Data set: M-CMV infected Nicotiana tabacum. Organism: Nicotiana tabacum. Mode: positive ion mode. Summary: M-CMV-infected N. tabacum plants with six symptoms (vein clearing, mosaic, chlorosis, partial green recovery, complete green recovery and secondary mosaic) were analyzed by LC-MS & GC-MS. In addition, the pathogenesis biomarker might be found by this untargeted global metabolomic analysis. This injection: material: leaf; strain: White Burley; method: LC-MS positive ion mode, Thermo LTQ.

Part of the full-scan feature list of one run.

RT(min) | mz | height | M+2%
0.02 | 154.8 | 3.7e5 | -
0.02 | 136.9 | 2.9e5 | -
0.02 | 154.1 | 1.1e5 | -
0.02 | 164.9 | 1.0e5 | -
0.54 | 234.1 | 2.1e5 | -
0.54 | 400.6 | 7.7e4 | -
0.54 | 138.0 | 4.9e5 | -
0.54 | 166.1 | 3.9e5 | -
0.54 | 184.6 | 2.2e5 | -
0.54 | 248.9 | 1.1e5 | -
0.55 | 150.8 | 3.6e6 | 19
0.55 | 218.8 | 1.2e6 | -
0.55 | 146.1 | 6.8e5 | -
0.55 | 219.9 | 4.3e5 | -
0.55 | 119.0 | 4.0e5 | -
0.55 | 220.9 | 3.8e5 | 14
0.55 | 232.8 | 3.8e5 | -
0.55 | 89.1 | 3.1e5 | -
0.55 | 180.8 | 2.7e5 | -
0.55 | 121.0 | 2.6e5 | -
0.55 | 178.9 | 2.4e5 | -
0.55 | 133.0 | 2.3e5 | -
0.55 | 194.7 | 2.2e5 | -
0.55 | 262.8 | 9.1e4 | -
0.56 | 122.9 | 7.4e6 | 14
0.56 | 136.8 | 1.9e6 | -
0.56 | 166.7 | 1.5e6 | -
0.56 | 138.8 | 1.3e6 | 4
0.56 | 164.8 | 9.0e5 | -
0.56 | 104.9 | 7.5e5 | 14
0.56 | 234.8 | 4.3e5 | -
0.56 | 148.9 | 1.5e5 | -
0.56 | 147.1 | 1.4e5 | -
0.56 | 246.9 | 1.3e5 | -
0.56 | 156.6 | 1.2e5 | -
0.56 | 184.1 | 9.9e4 | -
0.56 | 135.0 | 9.1e4 | -
0.56 | 248.1 | 8.1e4 | -
0.56 | 304.7 | 8.1e4 | -
0.56 | 180.1 | 2.1e5 | -
0.56 | 120.1 | 9.7e4 | -
0.61 | 321.0 | 2.0e5 | -
0.61 | 112.0 | 1.2e5 | -
0.61 | 404.8 | 1.6e5 | -
0.61 | 488.8 | 1.4e5 | -
0.61 | 236.9 | 1.3e5 | 29
0.61 | 322.9 | 8.5e4 | -
0.61 | 406.9 | 8.1e4 | -
0.62 | 84.9 | 1.6e5 | -
0.62 | 572.7 | 1.1e5 | -
0.62 | 656.7 | 7.7e4 | -
0.63 | 542.6 | 4.3e5 | -
0.63 | 374.8 | 4.0e5 | -
0.63 | 458.7 | 3.1e5 | -
0.63 | 626.6 | 1.4e5 | -
0.63 | 710.5 | 1.2e5 | -
0.63 | 628.6 | 1.2e5 | -
0.63 | 526.8 | 9.4e4 | -
0.63 | 190.9 | 8.5e4 | -
0.63 | 358.8 | 8.0e4 | -
0.64 | 168.8 | 1.2e6 | -
0.64 | 206.9 | 9.7e5 | 23
0.64 | 290.9 | 7.8e5 | -
0.64 | 292.9 | 3.0e5 | -
0.64 | 544.8 | 2.3e5 | 29
0.64 | 376.8 | 1.7e5 | -
0.64 | 460.8 | 1.4e5 | 24
0.64 | 712.6 | 8.4e4 | -
0.65 | 112.8 | 1.4e5 | -
0.65 | 280.9 | 1.2e5 | -
0.65 | 197.0 | 1.1e5 | -
0.65 | 532.8 | 1.1e5 | -
0.65 | 534.8 | 8.7e4 | -
0.65 | 175.1 | 1.4e5 | -
0.65 | 252.9 | 1.3e5 | -
0.65 | 172.1 | 9.0e4 | -
0.65 | 219.1 | 8.9e4 | -
0.65 | 263.2 | 8.2e4 | -
0.66 | 104.0 | 7.8e6 | 4
0.66 | 147.0 | 5.1e6 | -
0.66 | 225.1 | 1.2e6 | 3
0.66 | 134.1 | 1.1e6 | -
0.66 | 133.0 | 9.0e5 | -
0.66 | 89.9 | 5.0e5 | -
0.66 | 185.0 | 3.1e5 | -
0.66 | 184.1 | 9.4e4 | -
0.68 | 205.1 | 1.3e6 | -
0.68 | 170.1 | 5.7e5 | -
0.68 | 120.0 | 3.9e5 | -
0.68 | 357.2 | 3.5e5 | -
0.68 | 201.9 | 2.4e5 | -
0.68 | 334.9 | 2.0e5 | -
0.68 | 339.2 | 1.7e5 | -
0.68 | 188.0 | 1.7e5 | -
0.68 | 187.2 | 1.2e5 | -
0.68 | 307.1 | 9.3e4 | -
0.69 | 148.0 | 2.2e6 | -
0.69 | 356.3 | 1.4e5 | -
0.69 | 375.0 | 1.0e5 | -
0.69 | 291.0 | 9.6e4 | -
0.69 | 118.0 | 4.6e5 | -
0.70 | 169.1 | 3.6e5 | -
0.70 | 163.0 | 2.8e5 | -
0.70 | 204.2 | 2.5e5 | -
0.70 | 206.1 | 1.1e5 | -
0.70 | 286.0 | 1.1e5 | -
0.70 | 176.1 | 7.7e4 | -
0.71 | 198.0 | 6.8e5 | 4
0.71 | 145.1 | 9.4e4 | -
0.71 | 177.1 | 9.3e4 | -
0.71 | 309.2 | 8.5e4 | -
0.72 | 137.0 | 3.6e5 | -
0.73 | 138.0 | 2.3e5 | -
0.73 | 154.0 | 1.7e5 | -
0.73 | 93.0 | 1.6e5 | 3
0.73 | 160.1 | 1.2e5 | -
0.73 | 191.1 | 1.0e5 | -
0.74 | 374.3 | 1.7e5 | -
0.75 | 116.0 | 8.1e5 | -
0.75 | 417.0 | 1.3e5 | 4
0.75 | 150.1 | 7.9e4 | -
0.76 | 434.1 | 4.8e5 | 4
0.76 | 86.0 | 3.4e5 | -
0.76 | 193.0 | 2.9e5 | -
0.77 | 272.1 | 3.7e5 | -
0.77 | 226.1 | 4.9e5 | 5
0.77 | 98.1 | 1.9e5 | -
0.79 | 286.1 | 5.4e5 | 3
0.80 | 118.1 | 1.5e5 | -
0.80 | 224.9 | 8.1e4 | -
0.81 | 210.1 | 2.1e6 | 2
0.81 | 242.1 | 2.5e5 | -
0.81 | 131.1 | 2.4e5 | -
0.81 | 184.1 | 8.1e4 | -
0.82 | 175.2 | 2.4e5 | -
0.83 | 360.1 | 6.5e5 | 3
0.83 | 174.1 | 1.7e5 | -
0.83 | 676.9 | 9.1e4 | -
0.83 | 335.2 | 2.9e5 | 3
0.84 | 255.1 | 4.3e5 | -
0.84 | 168.1 | 1.0e5 | -
0.84 | 144.1 | 3.5e5 | -
0.86 | 150.1 | 2.6e5 | -
0.86 | 172.1 | 1.6e5 | -
0.86 | 272.2 | 1.6e5 | -
0.87 | 102.0 | 5.0e5 | -
0.87 | 84.0 | 4.8e5 | -
0.87 | 330.2 | 1.0e5 | -
0.89 | 152.0 | 2.9e6 | -
0.89 | 135.0 | 3.5e5 | -
0.89 | 322.0 | 2.1e5 | 6
0.91 | 136.0 | 5.9e6 | -
0.92 | 330.2 | 8.8e4 | -
0.94 | 91.0 | 8.1e4 | -
0.96 | 146.1 | 5.1e5 | -
0.96 | 244.1 | 3.5e5 | -
0.97 | 118.0 | 1.6e6 | 1
0.99 | 130.1 | 1.4e5 | -
1.00 | 256.1 | 4.3e5 | 3
1.00 | 242.2 | 8.9e4 | -
1.06 | 132.1 | 2.8e5 | -
1.06 | 168.1 | 2.4e5 | -
1.09 | 170.0 | 5.3e6 | 1
1.09 | 339.0 | 3.4e5 | 3
1.10 | 149.1 | 1.3e6 | -
1.11 | 102.1 | 3.1e5 | -
1.11 | 240.2 | 2.8e5 | -
1.12 | 304.8 | 1.2e6 | 9
1.12 | 303.6 | 8.3e4 | -
1.13 | 153.0 | 2.3e7 | 5
1.13 | 304.1 | 1.4e5 | -
1.14 | 150.0 | 4.3e5 | -
1.15 | 356.1 | 7.6e4 | -
1.16 | 240.1 | 1.4e5 | -
1.16 | 179.1 | 1.2e5 | -
1.16 | 114.1 | 8.0e4 | -
1.17 | 163.1 | 6.3e7 | 1
1.17 | 324.7 | 2.2e6 | 2
1.17 | 195.2 | 1.2e5 | -
1.18 | 235.8 | 1.1e5 | -
1.18 | 323.4 | 1.1e5 | -
1.21 | 93.0 | 6.4e5 | -
1.21 | 96.5 | 1.0e5 | -
1.22 | 438.0 | 2.0e5 | -
1.22 | 354.7 | 1.0e5 | -
1.24 | 360.9 | 1.9e5 | -
1.24 | 323.9 | 1.4e5 | -
1.24 | 362.9 | 8.5e4 | -
1.26 | 110.8 | 7.8e4 | -
1.27 | 210.1 | 4.1e6 | 2
1.27 | 401.7 | 5.6e5 | -
1.27 | 192.9 | 3.4e5 | -
1.27 | 144.1 | 1.5e5 | -
1.28 | 222.0 | 2.9e5 | -
1.28 | 224.6 | 8.5e4 | -
1.29 | 202.2 | 1.5e6 | -
1.31 | 124.0 | 3.2e5 | -
1.32 | 179.1 | 8.5e5 | -
1.32 | 256.1 | 1.3e5 | -
1.32 | 206.1 | 7.9e4 | -
